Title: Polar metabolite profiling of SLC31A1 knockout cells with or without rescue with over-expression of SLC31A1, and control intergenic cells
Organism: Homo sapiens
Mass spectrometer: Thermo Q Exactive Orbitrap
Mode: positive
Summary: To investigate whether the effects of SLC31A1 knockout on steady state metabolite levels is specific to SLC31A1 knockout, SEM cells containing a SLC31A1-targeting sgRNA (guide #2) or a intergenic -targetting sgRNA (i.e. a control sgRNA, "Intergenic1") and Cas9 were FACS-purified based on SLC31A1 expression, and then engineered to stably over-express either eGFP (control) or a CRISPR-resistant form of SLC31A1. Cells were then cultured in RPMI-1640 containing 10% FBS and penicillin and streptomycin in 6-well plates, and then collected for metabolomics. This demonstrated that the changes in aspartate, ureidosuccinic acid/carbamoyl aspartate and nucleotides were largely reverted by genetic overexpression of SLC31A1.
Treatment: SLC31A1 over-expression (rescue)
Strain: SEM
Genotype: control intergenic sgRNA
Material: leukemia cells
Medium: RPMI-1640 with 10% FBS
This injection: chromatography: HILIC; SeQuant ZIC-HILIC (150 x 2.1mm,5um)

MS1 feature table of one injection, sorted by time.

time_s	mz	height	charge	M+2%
671	155.093	1.1e6	-	-
671	75.055	9.6e5	-	-
671	102.066	9.5e5	-	-
671	131.082	9.1e5	-	-
671	141.077	8.6e5	-	-
671	168.077	6.6e5	-	-
671	86.060	6.5e5	-	-
671	195.088	6.2e5	-	-
671	183.088	6.1e5	-	-
671	171.088	5.4e5	-	-
671	209.103	5.4e5	-	-
671	182.093	4.9e5	-	-
671	100.051	4.8e5	-	-
671	91.050	4.5e5	-	-
671	164.082	4.4e5	-	-
671	132.077	4.4e5	-	-
671	115.050	4.1e5	-	-
671	118.061	4.0e5	-	-
671	103.050	4.0e5	-	-
671	160.072	3.8e5	-	-
671	124.051	3.8e5	-	-
671	169.072	3.7e5	-	-
671	198.087	3.6e5	-	-
671	174.087	3.6e5	-	-
671	154.061	3.5e5	-	-
671	100.039	3.5e5	-	-
671	210.099	3.4e5	-	-
671	139.050	3.2e5	-	-
671	199.083	3.2e5	-	-
671	208.119	3.2e5	-	-
671	225.098	3.1e5	-	-
673	737.996	1.0e6	1	16
673	759.977	3.4e5	-	-
676	405.010	3.4e6	1	-
676	422.036	2.3e6	1	-
676	584.090	2.3e6	1	-
676	210.061	1.2e6	-	-
676	426.992	3.5e5	-	-
678	180.050	2.6e6	-	-
678	247.094	1.0e6	-	-
678	589.046	1.0e6	1	-
678	152.034	3.9e5	-	-
678	236.077	3.6e5	-	-
678	231.011	3.5e5	-	-
679	291.130	3.6e6	1	-
679	252.993	1.0e6	-	-
679	181.008	5.3e5	-	-
679	231.061	4.9e5	-	-
679	191.066	4.2e5	-	-
683	710.079	1.6e6	-	-
683	175.144	4.9e5	-	-
683	177.051	4.6e5	-	-
683	303.048	4.3e5	-	-
683	744.084	4.0e5	-	-
689	242.642	3.4e6	2	-
689	327.080	2.8e6	1	-
689	157.170	2.6e6	1	-
689	203.150	2.1e6	1	-
689	350.156	1.7e6	1	-
689	362.120	1.1e6	1	-
689	828.091	8.7e5	-	-
689	343.054	7.1e5	-	-
689	115.123	6.3e5	-	-
689	484.277	6.1e5	-	-
689	427.096	4.0e5	-	-
689	161.128	3.9e5	-	-
689	199.033	3.8e5	-	-
691	431.103	7.4e5	-	-
692	99.075	8.2e5	-	-
696	104.107	1.8e6	-	-
696	277.103	1.0e6	1	-
696	828.592	9.1e5	-	-
696	993.709	4.4e5	-	-
696	993.910	3.3e5	-	-
697	104.071	3.2e6	-	-
700	710.079	2.1e6	-	-
700	828.258	1.6e6	-	-
700	828.091	1.5e6	-	-
700	710.509	6.3e5	-	-
700	828.759	4.4e5	-	-
700	993.508	3.7e5	-	-
702	130.134	4.5e5	-	-
702	154.990	4.0e5	-	-
704	100.063	3.1e5	-	-
705	73.076	2.2e6	-	-
705	102.066	1.5e6	-	-
705	115.123	1.0e6	-	-
705	87.055	1.0e6	-	-
705	141.077	8.4e5	-	-
705	103.050	7.6e5	-	-
705	95.060	6.9e5	-	-
705	130.061	6.3e5	-	-
705	91.050	5.9e5	-	-
705	100.051	5.7e5	-	-
705	132.077	4.9e5	-	-
705	118.061	4.5e5	-	-
705	105.066	4.5e5	-	-
705	88.051	3.2e5	-	-
707	621.446	7.6e5	-	-
707	621.320	5.9e5	-	-
